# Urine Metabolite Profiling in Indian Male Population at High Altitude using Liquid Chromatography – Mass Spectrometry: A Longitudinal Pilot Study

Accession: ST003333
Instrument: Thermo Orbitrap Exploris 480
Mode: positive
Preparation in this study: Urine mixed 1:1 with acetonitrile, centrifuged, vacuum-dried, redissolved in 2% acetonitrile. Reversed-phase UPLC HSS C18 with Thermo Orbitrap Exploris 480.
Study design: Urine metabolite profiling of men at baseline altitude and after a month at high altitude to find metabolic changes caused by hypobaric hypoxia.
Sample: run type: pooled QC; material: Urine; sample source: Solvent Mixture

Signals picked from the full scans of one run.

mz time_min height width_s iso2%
750.1742 4.71 6.3e6 5 -
154.0866 4.71 6.2e6 4 -
233.0847 4.71 4.8e6 4 -
209.1289 4.71 4.5e6 7 -
376.1723 4.71 4.2e6 6 -
165.0913 4.71 4.2e6 8 -
183.1019 4.71 3.6e6 11 -
245.1501 4.71 3.3e6 6 -
234.1341 4.71 3.0e6 5 -
368.1460 4.71 2.5e6 5 -
179.0706 4.71 2.2e6 8 -
197.0812 4.71 2.2e6 15 -
227.1395 4.71 2.2e6 6 -
197.1652 4.71 2.1e6 4 -
331.0966 4.71 2.0e6 5 -
181.0863 4.71 1.9e6 9 -
295.1658 4.71 1.8e6 5 -
151.0756 4.71 1.8e6 9 -
261.1450 4.72 1.6e7 5 -
193.0975 4.72 1.4e7 4 -
230.1027 4.72 7.7e6 5 -
212.0921 4.72 5.0e6 5 -
191.1070 4.72 4.3e6 6 -
240.1235 4.72 4.3e6 5 -
232.1548 4.72 3.7e6 4 -
214.1442 4.72 3.1e6 4 -
218.1027 4.72 3.1e6 4 -
670.2173 4.72 2.7e6 6 -
178.0502 4.72 2.1e6 5 -
200.0921 4.72 1.9e6 6 -
489.1184 4.72 1.7e6 6 -
412.1975 4.74 9.7e6 4 -
229.1187 4.74 5.7e6 5 -
361.1037 4.74 3.4e6 4 -
342.0874 4.74 2.6e6 4 -
183.1131 4.74 2.6e6 5 -
214.1078 4.74 2.4e6 5 -
306.1011 4.74 2.0e6 7 -
344.2074 4.76 1.6e7 6 -
199.1445 4.76 1.2e7 5 -
